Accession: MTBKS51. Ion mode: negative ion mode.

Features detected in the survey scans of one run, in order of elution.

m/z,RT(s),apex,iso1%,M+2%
546.143,245,2.1e1,-,-
1124.352,245,5.1e0,-,-
231.063,245,5.1e0,-,-
476.144,245,7.1e0,-,-
621.077,246,3.0e1,-,-
808.123,246,1.6e1,-,-
635.045,246,9.1e0,-,-
522.163,246,2.6e1,-,-
293.108,246,1.6e1,-,-
102.949,247,1.7e1,-,-
115.922,247,1.0e1,-,-
607.157,247,9.3e0,-,-
118.992,247,7.1e0,-,-
747.239,248,1.7e1,-,-
178.847,248,5.1e0,-,-
667.186,248,2.0e1,-,-
649.673,249,3.7e1,-,-
1395.262,249,3.2e1,-,-
674.623,249,3.0e1,67,23
183.014,249,2.2e1,-,-
676.128,249,1.5e1,-,-
697.111,249,1.3e1,-,-
465.102,249,1.2e1,-,-
1396.239,250,2.7e1,-,-
573.083,250,2.3e1,-,-
576.141,250,1.7e1,-,-
546.632,250,1.5e1,-,-
828.267,250,1.2e1,-,-
1373.310,250,1.0e1,-,-
1397.303,250,1.0e1,-,-
874.174,250,4.1e0,-,-
1360.342,250,4.4e1,60,-
481.054,250,2.2e1,-,-
1297.372,250,2.1e1,-,-
102.953,250,1.6e1,-,-
223.062,251,2.0e1,-,-
178.984,251,9.1e0,-,-
389.128,251,2.0e1,-,-
676.621,251,7.1e0,-,-
513.214,252,4.4e1,-,-
663.160,252,1.7e1,-,-
661.122,252,1.7e1,-,-
134.988,252,1.4e1,-,-
769.204,253,4.5e1,-,-
551.165,253,1.8e1,-,-
118.995,253,6.1e0,-,-
102.947,253,1.6e1,-,-
103.919,253,1.1e1,-,-
989.336,253,1.1e1,-,-
283.104,254,1.8e1,-,-
306.076,255,1.2e1,-,-
518.173,256,2.0e1,-,-
688.084,256,1.3e1,-,-
467.009,256,3.9e1,-,-
792.012,256,2.3e1,-,-
617.113,256,9.1e0,-,-
161.048,257,3.4e1,-,-
695.076,257,2.9e1,-,-
117.929,257,9.1e0,-,-
401.121,257,4.4e1,-,-
563.168,257,3.0e1,-,-
172.096,257,2.8e1,-,-
825.265,257,2.6e1,-,-
778.111,257,1.6e1,-,-
726.184,257,1.4e1,-,-
115.922,257,1.1e1,-,-
160.891,257,6.1e0,-,-
335.042,258,3.4e1,-,-
369.083,258,1.1e1,-,-
781.038,258,5.0e0,-,-
657.168,259,2.8e1,68,-
815.104,259,9.6e0,-,-
448.046,259,6.1e0,-,-
581.179,259,3.7e1,-,-
803.119,259,1.6e1,-,-
267.090,260,3.6e1,-,-
648.151,260,5.1e0,-,-
183.018,261,1.7e1,-,-
162.982,261,1.1e1,-,-
944.338,261,9.1e0,-,-
100.932,262,8.1e0,-,-
854.159,262,1.0e1,-,-
217.858,262,4.1e0,-,-
453.106,263,1.7e1,-,-
825.255,263,1.7e1,-,-
749.128,263,7.1e0,-,-
659.175,263,4.1e0,-,-
722.163,263,4.1e1,-,-
748.173,264,2.0e1,-,-
361.163,264,1.8e1,-,-
134.992,264,7.1e0,-,-
161.045,264,5.6e0,-,-
716.233,264,5.1e0,-,-
103.919,264,1.3e1,-,-
146.937,264,1.2e1,-,-
112.983,264,5.1e0,-,-
206.972,265,1.2e1,-,-
443.135,265,7.1e0,-,-
721.154,265,1.8e1,-,-
428.108,265,1.2e1,-,-
117.925,265,1.1e1,-,-
850.161,265,9.5e0,-,-
145.937,265,8.1e0,-,-
620.124,266,2.2e1,-,-
789.245,266,1.4e1,-,-
118.994,266,6.1e0,-,-
419.131,267,3.0e1,-,-
635.060,267,2.3e1,-,-
875.197,268,4.1e0,-,-
633.249,268,1.4e1,-,-
193.053,268,1.2e1,-,-
493.057,270,2.8e1,-,-
784.150,270,7.1e0,-,-
1011.053,271,3.9e1,-,-
385.148,271,3.6e1,-,-
577.986,271,3.4e1,-,-
532.982,271,3.0e1,-,-
383.058,271,2.3e1,-,-
461.047,271,1.3e1,-,-
1014.029,271,1.2e1,-,-
561.016,271,8.1e0,-,-
958.133,271,4.5e1,50,-
1234.273,271,1.8e1,-,-
995.096,271,1.2e1,-,-
809.115,271,1.0e1,-,-
794.141,271,8.1e0,-,-
311.923,271,7.1e0,-,-
511.057,272,4.1e1,-,-
519.033,272,3.0e1,-,-
445.035,272,2.8e1,-,-
545.050,272,2.4e1,-,-
587.247,272,2.4e1,-,-
475.053,272,1.9e1,-,-
226.877,272,1.9e1,-,-
183.016,272,1.6e1,-,-
432.095,273,3.5e1,-,-
740.217,273,1.3e1,-,-
528.113,273,2.8e1,-,-
537.075,273,1.6e1,-,-
103.924,273,1.2e1,-,-
205.119,273,1.1e1,-,-
593.143,274,4.2e1,-,-
501.155,274,3.1e1,-,-
812.291,275,2.0e1,-,-
754.229,276,3.6e1,-,-
480.069,277,4.1e1,-,-
630.067,277,3.9e1,-,-
1158.345,277,2.1e1,-,-
729.047,277,1.1e1,-,-
397.079,277,4.3e1,-,-
431.099,277,4.1e1,-,-
665.134,277,2.7e1,-,-
748.010,277,1.2e1,-,-
668.046,278,1.2e1,-,-
112.989,278,8.1e0,-,-
972.339,279,8.1e0,-,-
429.209,280,1.2e1,-,-
490.131,281,9.1e0,-,-
978.319,282,4.1e0,-,-
878.272,283,1.0e1,-,-
621.210,284,2.0e1,-,-
191.030,284,8.1e0,-,-
146.939,284,1.2e1,-,-
269.109,285,2.1e1,-,-
102.949,285,1.8e1,-,-
101.022,285,1.3e1,-,-
178.976,285,9.1e0,-,-
100.930,285,8.1e0,-,-
119.000,285,7.1e0,-,-
677.117,286,1.1e1,-,-
492.097,286,1.1e1,-,-
708.147,287,2.4e1,-,-
650.170,287,1.3e1,-,-
207.011,287,1.6e1,-,-
115.924,287,1.2e1,-,-
693.135,288,2.6e1,-,-
695.136,288,2.2e1,-,-
289.080,288,1.7e1,-,-
579.134,288,1.4e1,-,-
113.025,288,8.1e0,-,-
387.162,289,3.4e1,-,-
754.217,289,2.7e1,59,-
585.196,289,2.3e1,-,-
195.067,289,2.1e1,-,-
346.132,289,1.3e1,-,-
914.359,289,7.8e0,-,-
341.105,289,4.5e1,-,-
225.114,289,1.8e1,-,-
1375.360,290,2.0e1,-,-
183.016,290,1.6e1,-,-
726.167,290,1.4e1,-,-
703.084,290,6.1e0,-,-
521.188,290,5.1e0,-,-
577.130,291,1.6e1,-,-
981.312,291,1.1e1,-,-
743.195,291,9.1e0,-,-
675.102,291,9.1e0,-,-
593.177,292,3.3e1,-,-
437.190,294,3.5e1,-,-
135.044,294,2.8e1,-,-
1128.095,294,2.2e1,-,-
831.991,294,2.0e1,-,-
585.116,294,1.8e1,-,-
1076.154,294,4.5e1,-,-
694.138,294,4.4e1,-,-
355.064,294,3.0e1,-,-
1094.106,294,2.6e1,-,-
595.120,294,2.5e1,-,-
1095.127,294,2.3e1,-,-
746.054,294,1.8e1,-,-
121.027,294,1.7e1,-,-
808.299,294,1.5e1,-,-
1077.139,295,4.4e1,-,-
1466.147,295,4.1e1,-,-
716.042,295,2.9e1,-,-
533.155,295,2.8e1,-,-
1017.203,295,2.7e1,-,-
964.271,295,1.3e1,-,-
611.146,295,1.3e1,-,-
664.114,295,1.3e1,-,-
757.039,295,1.2e1,-,-
705.111,295,4.0e1,-,-
750.044,295,2.6e1,-,-
152.048,295,1.9e1,-,-
763.051,295,1.8e1,-,-
1464.137,295,1.8e1,-,-
753.226,295,1.8e1,-,-
851.342,295,9.1e0,-,-
727.144,296,3.2e1,-,-
465.936,296,3.9e1,-,-
755.053,296,1.8e1,-,-
525.006,296,1.0e1,-,-
351.158,297,3.1e1,-,-
467.170,297,2.8e1,-,-
307.171,297,1.5e1,-,-
468.179,297,1.0e1,-,-
447.127,298,1.4e1,-,-
102.950,298,1.4e1,-,-
960.353,298,9.1e0,-,-
705.123,298,3.0e1,-,-
533.163,299,4.3e1,-,-
1071.145,299,3.9e1,-,-
518.135,299,3.4e1,-,-
135.044,299,2.1e1,-,-
527.020,299,1.4e1,-,-
489.953,299,1.1e1,-,-
807.304,299,9.5e0,-,-
746.024,299,7.1e0,-,-
420.979,299,4.4e1,-,-
187.942,299,4.3e1,-,-
392.989,299,3.9e1,-,-
1126.061,299,3.0e1,-,-
617.061,299,2.4e1,-,-
764.052,299,2.3e1,-,-
723.131,299,2.0e1,-,-
372.122,299,1.2e1,-,-
291.092,300,1.9e1,-,-
549.151,300,1.6e1,-,-
768.035,300,2.1e1,-,-
116.008,300,1.8e1,-,-
1197.278,301,2.2e1,-,-
748.060,301,1.9e1,-,-
469.208,301,1.3e1,-,-
621.207,302,1.6e1,-,-
567.136,302,4.4e1,-,-
579.124,302,1.2e1,-,-
693.116,303,1.1e1,-,-
618.100,303,4.5e1,-,-
100.930,303,1.4e1,-,-
146.937,304,1.0e1,-,-
218.872,304,6.8e0,-,-
193.055,305,1.2e1,-,-
178.070,305,1.1e1,-,-
825.315,305,5.1e0,-,-
163.042,306,2.0e1,-,-
103.922,306,9.4e0,-,-
724.130,306,8.0e0,-,-
173.873,306,7.6e0,-,-
119.048,307,3.7e1,-,-
580.212,307,1.5e1,-,-
470.201,307,3.9e1,-,-
656.106,307,1.9e1,-,-
657.115,307,1.8e1,-,-
485.123,307,6.6e0,-,-
748.056,307,6.6e0,-,-
416.112,308,2.3e1,-,-
846.241,308,1.7e1,47,-
591.178,308,1.5e1,-,-
1015.191,308,1.2e1,-,-
206.976,308,1.1e1,-,-
925.286,308,6.1e0,-,-
929.238,308,3.5e1,-,-
409.193,308,3.0e1,-,-
930.253,309,1.7e1,-,-
229.020,309,6.7e0,-,-
257.133,309,3.7e1,-,-
122.057,309,1.3e1,-,-
117.928,309,5.1e0,-,-
729.278,311,9.1e0,-,-
575.189,311,9.1e0,-,-
731.053,311,2.8e1,-,-
283.114,311,1.2e1,-,-
395.188,312,1.7e1,-,-
435.056,312,1.1e1,-,-
468.031,312,2.9e1,-,-
537.322,312,1.3e1,-,-
113.024,312,1.1e1,-,-
101.023,312,1.0e1,-,-
533.163,313,4.3e1,-,-
353.101,313,4.3e1,-,-
754.235,313,7.1e0,-,-
1009.312,313,7.1e0,-,-
429.177,314,8.1e0,-,-
146.943,314,1.0e1,-,-
306.078,315,1.1e1,-,-
554.057,316,1.3e1,-,-
663.165,316,9.1e0,-,-
183.014,316,1.8e1,-,-
783.263,316,8.1e0,-,-
962.276,317,3.7e1,-,-
847.243,317,9.5e0,-,-
336.968,317,7.1e0,-,-
313.125,318,2.8e1,-,-
789.218,318,1.8e1,-,-
815.261,318,1.2e1,-,-
102.948,318,1.6e1,-,-
761.300,318,1.2e1,-,-
946.287,318,1.1e1,-,-
760.245,318,1.1e1,-,-
133.014,319,2.3e1,-,-
635.049,319,1.2e1,-,-
414.084,319,1.0e1,-,-
530.100,319,9.1e0,-,-
797.302,319,2.1e1,-,-
730.035,319,1.8e1,-,-
775.283,319,1.2e1,-,-
178.980,319,9.8e0,-,-
223.059,320,4.1e1,-,-
112.981,320,8.3e0,-,-
678.131,320,3.4e1,-,-
471.186,320,3.1e1,-,-
929.235,320,1.9e1,-,-
963.272,320,1.5e1,-,-
439.167,321,4.4e1,-,-
558.218,321,2.8e1,-,-
962.248,322,3.2e1,-,-
103.925,322,1.0e1,-,-
415.207,322,9.1e0,-,-
117.928,322,8.9e0,-,-
427.109,323,2.6e1,-,-
102.951,323,2.4e1,-,-
730.054,323,2.0e1,-,-
767.122,324,1.3e1,-,-
447.070,324,6.5e0,-,-
719.137,324,4.1e1,-,-
501.152,324,2.9e1,-,-
385.153,325,4.1e1,-,-
679.136,325,2.7e1,-,-
146.942,325,1.3e1,-,-
463.087,325,7.5e0,-,-
135.122,325,5.1e0,-,-
173.868,325,4.1e0,-,-
723.127,325,6.1e0,-,-
1130.294,326,1.6e1,-,-
117.928,326,9.3e0,-,-
1108.164,326,9.1e0,-,-
962.267,326,2.9e1,-,-
613.147,326,2.2e1,-,-
349.102,326,1.9e1,-,-
112.984,326,9.1e0,-,-
693.106,327,3.4e1,-,-
573.172,327,3.1e1,-,-
738.085,327,1.3e1,-,-
737.100,327,3.5e1,-,-
708.098,327,2.3e1,-,-
678.133,327,2.3e1,-,-
726.070,327,1.5e1,-,-
103.921,327,1.3e1,-,-
692.086,328,3.1e1,-,-
535.320,328,1.4e1,-,-
100.928,328,9.1e0,-,-
611.149,328,8.5e0,-,-
681.367,329,1.5e1,-,-
134.985,329,8.1e0,-,-
162.984,329,1.5e1,-,-
133.015,330,1.9e1,-,-
701.101,330,1.1e1,-,-
877.277,330,8.1e0,-,-
715.253,331,5.1e0,-,-
477.145,331,2.3e1,-,-
178.977,331,1.0e1,-,-
763.269,331,6.1e0,-,-
469.169,332,8.3e0,-,-
257.134,332,2.2e1,-,-
115.920,332,1.5e1,-,-
535.303,333,1.7e1,-,-
301.120,333,8.6e0,-,-
218.870,333,5.1e0,-,-
174.880,333,5.1e0,-,-
759.259,334,1.2e1,-,-
